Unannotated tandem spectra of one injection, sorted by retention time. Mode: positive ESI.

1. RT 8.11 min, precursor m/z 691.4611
Mass	I(rel)
167.071	5
226.952	15
236.136	5
251.124	6
277.185	5
286.241	6
287.195	6
301.139	6
301.215	5
351.184	5
352.307	6
352.892	5
353.234	7
362.936	5
373.234	6
383.209	7
387.139	6
389.260	6
416.220	5
430.917	7
465.321	5
470.254	5
493.361	6
646.467	6
659.370	5
678.664	6
689.556	5
691.456	100

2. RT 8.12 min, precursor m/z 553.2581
Mass	I(rel)
135.116	2
152.103	2
158.966	4
200.963	3
249.147	2
306.896	2
321.226	2
346.963	3
389.247	2
397.252	2
397.288	2
404.905	4
408.707	2
415.246	2
430.905	3
437.274	2
481.460	2
505.248	4
510.337	3
514.369	2
519.326	2
520.349	3
527.977	3
529.982	2
550.568	3
550.624	3
550.843	4
553.254	100

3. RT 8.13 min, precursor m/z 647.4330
Mass	I(rel)
139.036	7
158.958	6
173.148	7
226.958	12
236.185	6
242.920	6
252.877	7
287.128	6
305.172	6
310.908	7
321.172	8
349.277	6
354.279	6
362.921	6
379.908	6
423.415	6
447.916	6
450.437	7
453.089	6
476.338	6
521.255	8
529.382	6
553.282	6
558.681	6
579.409	6
632.326	6
645.390	8
647.433	100

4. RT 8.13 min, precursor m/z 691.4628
Mass	I(rel)
132.987	10
147.115	8
159.109	9
161.063	8
195.115	11
203.070	8
225.081	8
226.950	16
263.126	12
275.131	7
285.178	8
297.091	7
298.090	8
303.121	9
323.134	8
335.248	8
424.177	7
458.298	7
467.380	8
519.355	8
526.980	7
599.369	7
622.564	8
646.449	7
649.442	8
657.567	10
689.435	24
691.459	100

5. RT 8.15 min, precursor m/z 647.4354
Mass	I(rel)
117.068	8
135.050	9
153.047	8
226.962	9
235.132	6
250.248	6
277.116	7
294.032	9
306.890	6
344.222	6
351.255	8
360.238	6
362.926	6
369.251	7
370.866	6
418.104	11
432.424	7
444.883	9
450.437	6
460.312	8
485.496	10
503.294	8
586.378	7
598.450	6
605.369	6
644.501	10
645.362	6
647.436	100

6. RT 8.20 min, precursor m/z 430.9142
Mass	I(rel)
99.108	4
131.091	4
158.964	7
167.030	3
171.101	3
206.997	4
226.950	100
252.880	3
261.151	3
311.185	3
311.296	5
317.143	3
346.236	3
347.251	14
348.259	15
362.925	6
363.303	4
371.149	4
383.232	3
387.242	7
396.273	4
397.077	3
403.285	4
428.246	6
428.296	8
429.175	5
429.260	45
429.323	16

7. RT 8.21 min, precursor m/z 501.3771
Mass	I(rel)
158.961	18
184.886	9
216.921	9
226.950	69
233.154	9
320.863	7
362.923	23
365.254	7
371.306	10
384.964	8
388.863	9
397.236	8
430.902	11
437.191	8
438.236	9
441.290	8
467.306	8
469.296	8
471.320	9
481.202	9
481.322	9
487.307	10
498.317	11
499.317	8
499.347	28
501.372	100

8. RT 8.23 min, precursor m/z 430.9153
Mass	I(rel)
124.087	4
140.070	4
141.125	4
158.962	13
226.951	100
227.956	9
258.136	4
263.210	5
287.199	4
290.158	4
294.935	7
315.243	4
347.254	23
348.259	9
348.340	4
349.264	5
363.228	5
365.259	7
366.274	4
395.323	4
397.741	4
411.165	4
411.300	4
427.298	4
428.249	9
428.288	7
428.735	4
429.260	32

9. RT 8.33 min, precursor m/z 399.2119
Mass	I(rel)
83.083	2
136.904	1
156.140	1
177.089	1
177.173	2
178.120	1
190.096	1
197.857	1
224.109	1
229.085	1
235.128	1
246.047	2
273.256	1
273.967	2
295.125	1
298.317	1
300.155	2
301.177	1
321.244	1
352.673	2
355.085	1
355.212	1
365.314	1
371.330	1
397.225	2
397.281	3
397.348	1
399.212	100

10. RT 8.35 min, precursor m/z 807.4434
Mass	I(rel)
116.992	7
219.096	9
220.075	7
225.042	8
226.949	8
234.091	12
273.151	8
287.160	18
299.201	7
301.172	8
317.190	7
318.121	12
332.391	7
366.234	14
368.206	9
369.204	7
384.195	8
398.232	20
402.239	8
432.203	20
439.292	11
464.191	15
465.193	21
481.548	7
587.409	7
727.349	8
789.434	10
807.438	100

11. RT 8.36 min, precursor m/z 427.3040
Mass	I(rel)
119.083	7
158.961	5
221.095	7
226.949	31
300.145	8
301.139	7
345.243	5
351.296	6
357.225	7
389.076	7
424.272	6
424.497	7
425.283	29
425.338	6
425.460	6
427.304	100

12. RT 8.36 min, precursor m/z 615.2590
Mass	I(rel)
161.126	5
169.105	6
170.989	4
177.163	5
251.165	5
277.182	5
286.309	5
362.929	4
374.204	5
392.258	5
446.278	5
452.293	4
486.224	4
501.220	4
525.235	5
538.738	5
539.240	100
540.244	31
541.249	6
570.467	5
577.275	5
584.375	5
585.891	8
611.653	4
613.273	6
613.323	8
613.393	8
615.256	24

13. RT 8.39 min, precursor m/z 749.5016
Mass	I(rel)
198.104	7
225.135	7
226.978	6
250.088	6
281.156	7
327.139	7
359.155	7
366.220	6
370.257	7
438.304	7
462.407	6
474.290	7
491.363	7
549.318	7
553.332	7
617.346	8
623.357	8
661.378	11
664.406	7
709.380	10
710.383	9
711.386	12
745.838	7
746.858	14
747.450	12
747.537	8
747.840	8
749.499	100

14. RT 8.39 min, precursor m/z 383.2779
Mass	I(rel)
95.088	8
109.102	9
143.088	12
172.113	12
173.133	11
187.152	8
253.093	9
294.302	12
306.171	8
315.014	8
322.087	9
327.189	8
348.259	9
362.971	8
380.184	8
381.296	10
383.277	100

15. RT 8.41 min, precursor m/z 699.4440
Mass	I(rel)
158.965	16
211.061	8
223.126	10
226.949	16
247.094	7
362.929	8
367.168	13
372.166	8
373.269	100
374.269	29
391.249	7
430.908	10
431.213	11
435.225	10
455.145	8
463.270	8
487.262	11
498.911	9
533.350	8
566.881	8
575.398	7
613.365	9
613.450	8
655.404	8
681.425	10
695.466	16
697.436	12
699.445	37

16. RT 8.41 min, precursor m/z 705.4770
Mass	I(rel)
174.087	6
199.106	7
225.081	6
226.950	10
255.161	6
279.110	6
294.944	6
312.159	7
314.269	6
325.280	7
338.159	6
338.276	7
348.292	6
373.268	41
374.269	23
376.255	6
378.168	7
394.283	8
430.912	21
442.283	7
466.525	8
579.361	6
641.134	6
672.461	6
701.437	9
702.458	7
703.460	14
705.470	100

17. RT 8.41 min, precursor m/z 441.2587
Mass	I(rel)
144.994	6
183.020	7
219.137	6
266.170	7
306.892	7
351.210	6
364.789	6
370.195	6
373.268	100
374.274	43
375.280	5
376.066	9
397.244	7
402.274	7
434.225	7
438.283	6
439.204	6
439.302	13
439.523	5

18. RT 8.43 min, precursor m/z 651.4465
Mass	I(rel)
207.096	5
263.125	5
264.131	6
279.116	4
295.150	5
335.143	6
363.180	4
373.263	6
378.189	4
379.240	6
405.223	4
405.259	7
407.235	4
435.231	7
436.246	4
445.260	5
447.235	44
448.237	15
451.266	4
531.322	7
532.335	5
549.336	17
550.343	6
615.414	5
647.472	5
648.430	8
649.406	11
651.445	100

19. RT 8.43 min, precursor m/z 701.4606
Mass	I(rel)
207.099	6
211.053	10
226.951	6
263.121	8
336.143	7
363.183	6
373.265	25
389.181	6
407.237	8
445.256	11
463.261	10
476.267	7
487.267	17
489.280	6
527.297	9
528.304	7
555.335	6
573.337	6
575.356	10
595.366	8
613.369	15
614.378	7
615.386	11
633.434	7
655.412	6
683.454	9
699.436	26
701.456	100

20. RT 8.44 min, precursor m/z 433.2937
Mass	I(rel)
125.093	7
147.047	7
153.057	6
164.119	6
174.994	7
226.954	6
239.165	8
242.122	7
267.119	10
275.167	8
279.194	6
281.174	6
301.221	11
317.208	7
333.265	6
336.178	6
337.062	6
346.248	6
364.287	7
369.184	9
389.303	8
398.193	6
406.280	6
430.264	7
431.254	9
431.309	20
431.351	17
433.289	100

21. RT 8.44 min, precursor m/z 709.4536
Mass	I(rel)
211.055	8
267.119	4
293.130	4
301.208	4
305.132	5
313.271	9
323.192	4
335.258	4
337.197	4
407.273	12
408.275	4
463.345	6
465.322	4
477.350	4
507.370	8
508.359	4
508.390	4
519.366	8
561.372	6
630.407	4
633.392	5
664.421	4
675.436	4
691.414	4
705.477	8
706.479	16
707.451	16
709.449	100

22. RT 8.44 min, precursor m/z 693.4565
Mass	I(rel)
207.099	5
211.058	6
263.128	6
313.272	5
331.179	4
335.143	4
337.156	4
347.177	5
381.189	4
407.273	5
436.185	4
455.134	6
507.368	6
517.389	4
519.364	11
533.370	4
537.377	4
545.375	4
573.434	5
575.388	9
576.397	4
579.428	3
606.548	4
649.423	6
650.417	7
690.456	4
691.439	28
693.452	100

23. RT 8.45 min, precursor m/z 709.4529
Mass	I(rel)
207.098	2
211.052	1
313.271	3
351.215	1
351.254	1
381.293	2
407.275	3
408.280	2
421.290	2
433.215	2
449.322	1
477.354	1
507.361	6
518.388	1
519.366	6
520.365	3
535.374	2
587.390	1
591.383	2
621.366	2
671.459	1
675.446	2
692.452	1
705.471	3
706.482	6
707.328	2
707.440	7
709.450	100

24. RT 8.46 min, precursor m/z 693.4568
Mass	I(rel)
138.037	5
181.087	6
249.108	6
263.130	7
273.164	5
277.137	7
301.215	6
313.276	12
331.194	5
335.251	5
347.185	6
389.206	6
395.260	5
407.271	9
408.279	6
416.224	10
477.336	5
507.367	7
519.366	20
520.367	6
575.401	7
605.334	7
643.446	6
649.415	5
659.450	6
690.768	5
691.451	22
693.454	100

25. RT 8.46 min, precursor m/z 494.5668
Mass	I(rel)
68.988	2
151.155	2
184.061	3
226.960	2
229.143	2
232.093	2
234.153	2
242.256	2
242.284	5
264.161	2
270.311	3
283.172	2
301.212	2
323.173	2
332.231	2
349.240	2
396.242	2
420.309	2
435.313	2
438.392	2
451.316	2
469.349	2
479.330	2
490.580	2
491.336	8
492.339	3
492.550	4
494.565	100

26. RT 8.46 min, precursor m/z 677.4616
Mass	I(rel)
132.087	7
143.080	8
195.104	7
217.138	7
221.119	8
229.221	7
273.138	8
299.163	7
321.166	10
335.143	8
351.288	33
366.144	8
374.328	7
381.194	8
398.206	7
419.301	7
433.251	8
463.265	18
475.257	8
476.348	9
493.351	7
540.361	8
589.376	15
631.440	8
659.448	10
673.464	9
675.442	41
677.459	100

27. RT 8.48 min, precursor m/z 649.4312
Mass	I(rel)
138.033	7
198.048	6
207.100	14
263.126	8
264.122	6
275.260	8
285.239	6
301.723	6
310.186	6
323.173	7
362.917	6
379.253	8
402.674	6
437.258	7
471.446	7
491.261	9
491.334	35
492.340	21
505.357	7
512.480	7
544.400	7
545.382	17
581.400	6
585.380	8
603.376	12
604.394	12
647.431	25
649.429	100

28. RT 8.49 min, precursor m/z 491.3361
Mass	I(rel)
162.905	8
177.112	8
184.061	10
221.142	10
225.078	7
242.253	8
242.284	17
270.277	7
271.286	7
287.921	7
303.232	7
305.242	8
327.225	7
329.277	8
351.098	9
357.248	8
387.285	11
423.296	8
450.310	9
451.001	8
451.802	8
454.684	7
457.299	9
488.385	12
488.442	8
489.345	8
489.376	14
491.335	100

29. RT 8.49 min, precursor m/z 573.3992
Mass	I(rel)
116.047	4
133.978	4
158.126	5
239.236	5
258.277	5
273.214	5
275.211	4
279.187	5
293.166	4
301.212	5
308.167	5
373.260	4
437.189	5
458.345	5
460.026	4
469.295	4
473.320	5
511.237	6
540.356	7
540.846	8
553.346	4
569.317	4
570.365	6
570.837	4
571.315	5
571.367	10
571.554	4
573.395	100

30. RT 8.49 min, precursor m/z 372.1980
Mass	I(rel)
143.009	7
165.064	5
227.080	5
233.048	4
255.235	7
302.214	6
305.148	4
306.914	4
311.108	4
331.256	4
335.285	5
340.087	5
369.242	4
369.269	10
369.313	5
370.183	5
370.304	3
370.356	4
372.196	100

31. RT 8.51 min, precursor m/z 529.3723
Mass	I(rel)
195.056	7
221.112	6
281.213	6
327.217	6
330.929	5
336.244	6
343.262	8
401.201	6
413.189	6
414.777	7
427.302	8
460.243	7
463.196	10
465.308	5
471.377	6
485.407	6
496.324	6
496.826	6
526.350	7
526.816	8
527.331	11
527.399	7
529.370	100

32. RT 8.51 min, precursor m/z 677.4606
Mass	I(rel)
109.108	11
136.076	10
156.011	12
252.024	11
287.134	9
320.003	12
335.088	10
339.177	9
344.218	13
349.280	9
352.188	11
365.192	10
377.190	15
407.284	12
419.223	12
505.307	10
505.354	11
517.346	20
518.356	10
546.340	11
571.358	10
606.877	11
628.398	10
643.218	12
674.454	22
675.441	41
675.491	25
677.457	100

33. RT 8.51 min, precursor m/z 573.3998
Mass	I(rel)
117.070	10
146.120	9
213.168	11
236.094	8
245.067	10
285.235	10
300.990	8
301.211	11
314.170	7
322.329	7
327.232	7
336.255	7
373.259	7
416.267	8
418.136	8
437.185	9
469.297	8
496.321	9
517.375	8
523.933	8
524.331	11
530.711	9
540.850	21
570.350	12
570.865	8
571.357	11
571.386	10
573.396	100

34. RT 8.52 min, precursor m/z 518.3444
Mass	I(rel)
95.091	11
139.116	11
154.887	10
159.119	12
184.899	16
205.083	13
206.042	10
227.125	11
250.065	13
262.181	13
271.145	10
276.088	22
290.168	10
291.084	10
306.234	14
334.855	11
433.259	11
481.340	11
482.290	14
498.390	12
511.484	10
513.115	11
514.983	13
515.356	53
515.393	49
516.276	10
516.395	20
518.347	100

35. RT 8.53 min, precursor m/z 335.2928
Mass	I(rel)
109.098	5
119.086	7
129.986	4
132.985	4
139.116	7
194.013	4
197.141	4
200.864	5
205.120	5
235.141	6
251.127	5
267.103	5
270.955	4
275.158	4
300.094	6
317.329	5
331.216	4
332.329	3
333.165	6
333.200	10
333.242	6
333.272	14
335.293	100

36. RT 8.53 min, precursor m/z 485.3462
Mass	I(rel)
221.151	5
275.175	5
342.212	6
372.255	6
383.299	7
385.237	5
414.279	5
416.023	5
427.068	5
437.492	5
438.387	5
439.876	7
441.121	6
443.369	7
448.075	5
464.515	5
482.289	5
482.320	6
482.558	4
483.321	15
483.356	10
483.537	6
483.572	6
485.345	100

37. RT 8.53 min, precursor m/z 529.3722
Mass	I(rel)
140.066	6
165.053	6
179.113	6
185.107	6
199.184	7
226.950	6
240.058	7
261.135	8
264.132	6
294.947	8
297.194	6
314.276	7
339.244	7
366.186	7
463.197	6
471.270	6
473.359	6
474.247	6
479.319	6
484.382	10
496.341	14
525.825	6
525.840	6
526.335	22
526.820	7
527.543	7
527.859	7
529.371	100

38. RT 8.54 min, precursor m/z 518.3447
Mass	I(rel)
95.082	24
133.868	39
158.964	28
185.126	25
226.950	28
233.112	25
243.938	27
249.918	29
250.059	27
263.122	29
270.308	44
285.242	34
311.927	25
337.249	27
344.240	27
371.253	33
372.251	28
405.142	28
462.672	30
476.347	24
497.363	31
500.360	32
515.358	77
515.391	100
516.352	52
516.360	48
516.392	73
518.344	95

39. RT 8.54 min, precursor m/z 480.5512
Mass	I(rel)
160.122	7
166.088	5
172.108	6
221.163	8
243.950	5
256.293	6
270.313	6
280.889	7
301.211	5
347.828	6
377.258	6
378.263	6
381.291	8
385.254	6
417.298	6
418.293	5
422.327	6
439.128	4
441.138	3
441.280	8
464.522	5
465.352	6
477.316	8
477.368	11
478.178	7
478.326	6
478.549	6
480.548	100

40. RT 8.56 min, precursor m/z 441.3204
Mass	I(rel)
157.097	8
212.103	8
279.192	6
299.001	9
302.211	17
327.217	5
327.254	8
338.196	9
348.266	7
371.164	8
372.252	7
387.319	8
401.002	8
401.188	8
407.365	7
438.296	10
438.379	12
438.497	12
439.297	6
439.327	11
439.501	13
441.318	100

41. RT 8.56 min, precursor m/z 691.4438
Mass	I(rel)
129.067	17
146.120	20
212.053	19
231.102	17
233.121	19
276.318	18
320.193	19
336.264	18
360.147	19
361.168	17
366.235	17
376.244	26
381.295	29
391.100	19
407.274	27
417.221	19
485.254	17
519.359	37
540.883	20
545.359	17
605.417	21
607.393	18
647.349	19
657.427	42
665.466	27
687.763	24
688.517	24
691.448	100

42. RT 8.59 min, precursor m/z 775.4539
Mass	I(rel)
137.023	11
187.097	7
190.206	7
203.065	7
220.110	9
226.950	11
247.222	7
272.136	9
301.222	7
359.223	7
366.227	7
368.200	9
372.174	9
377.271	12
380.165	8
401.207	8
432.204	15
433.209	12
434.205	9
533.208	7
697.406	7
725.402	8
741.285	7
744.014	8
773.515	12
773.621	14
773.865	9
775.448	100

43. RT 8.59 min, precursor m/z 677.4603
Mass	I(rel)
225.072	7
287.168	7
319.152	7
320.862	7
362.959	7
407.277	8
433.271	7
448.303	7
451.262	9
476.263	7
507.359	7
518.358	7
519.361	8
542.815	7
544.374	6
557.382	7
559.389	7
577.366	9
589.398	8
631.422	11
643.888	6
659.440	9
674.448	7
674.490	7
675.381	9
675.461	57
675.553	7
677.463	100

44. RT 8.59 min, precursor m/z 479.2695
Mass	I(rel)
136.085	23
138.057	20
173.822	28
191.107	19
228.270	41
239.085	24
255.123	24
295.183	19
301.216	26
323.291	23
324.326	26
357.309	25
378.254	47
381.295	22
382.294	61
417.294	24
419.321	26
435.304	17
436.310	20
437.301	21
438.304	23
476.328	33
476.794	24
477.318	92
477.401	16
479.269	100

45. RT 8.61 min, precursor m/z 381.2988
Mass	I(rel)
93.076	4
109.025	3
115.884	3
130.161	4
133.104	4
145.943	2
147.941	6
201.855	3
223.148	3
241.906	3
333.258	3
363.303	8
364.314	3
365.325	3
366.338	3
378.343	4
379.289	2
381.297	100

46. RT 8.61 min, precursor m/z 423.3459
Mass	I(rel)
173.091	5
196.996	5
231.205	5
264.196	5
308.128	5
309.120	8
316.142	5
321.173	7
353.291	6
385.236	10
420.435	4
421.234	11
421.280	6
421.309	6
423.343	100

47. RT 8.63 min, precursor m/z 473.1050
Mass	I(rel)
113.082	1
116.053	3
122.102	1
128.144	1
172.116	13
173.121	2
174.113	1
175.079	1
268.027	2
286.033	3
287.038	1
288.040	1
336.930	1
471.106	100
471.168	2
471.334	7
471.366	7
473.103	63

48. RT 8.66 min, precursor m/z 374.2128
Mass	I(rel)
101.111	7
133.066	6
160.087	7
186.130	6
228.848	5
274.241	7
306.172	5
306.207	5
315.212	5
317.311	6
330.992	5
335.290	4
338.944	5
354.362	4
372.198	8
374.212	100

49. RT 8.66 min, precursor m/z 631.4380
Mass	I(rel)
137.097	7
158.964	10
199.114	6
223.005	7
226.951	33
233.113	7
273.132	6
317.169	7
349.259	6
362.925	25
380.258	8
382.314	6
395.292	7
402.271	7
415.204	6
419.237	6
430.917	39
431.915	6
498.898	8
531.336	11
563.338	35
564.338	33
565.373	6
599.883	6
600.887	6
629.390	13
629.924	9
631.438	100

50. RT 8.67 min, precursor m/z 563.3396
Mass	I(rel)
158.963	9
174.048	4
189.121	4
226.950	23
249.129	4
251.166	4
266.122	5
289.911	4
294.939	4
295.947	4
307.162	4
313.272	5
362.929	21
363.199	4
393.158	5
430.911	18
466.529	4
467.540	4
498.906	4
520.577	4
526.319	4
546.416	4
552.359	4
560.383	8
560.422	6
560.525	5
561.384	10
563.339	100

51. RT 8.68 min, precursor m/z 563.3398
Mass	I(rel)
144.077	2
158.963	6
219.140	2
226.952	17
233.118	2
236.917	2
249.109	2
277.142	2
294.938	7
296.352	3
314.121	2
362.926	17
366.288	2
379.230	3
408.224	2
430.914	18
431.914	2
491.376	2
495.195	3
497.322	2
498.903	2
510.555	3
526.849	2
560.377	2
560.612	2
561.377	15
561.552	2
563.336	100

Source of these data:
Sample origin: Cyanobacteria
Mass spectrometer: maXis
Preparation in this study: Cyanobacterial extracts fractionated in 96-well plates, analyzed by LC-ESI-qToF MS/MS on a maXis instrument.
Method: LC-ESI-qToF MS/MS, maXis
Data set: Cyanobacteria
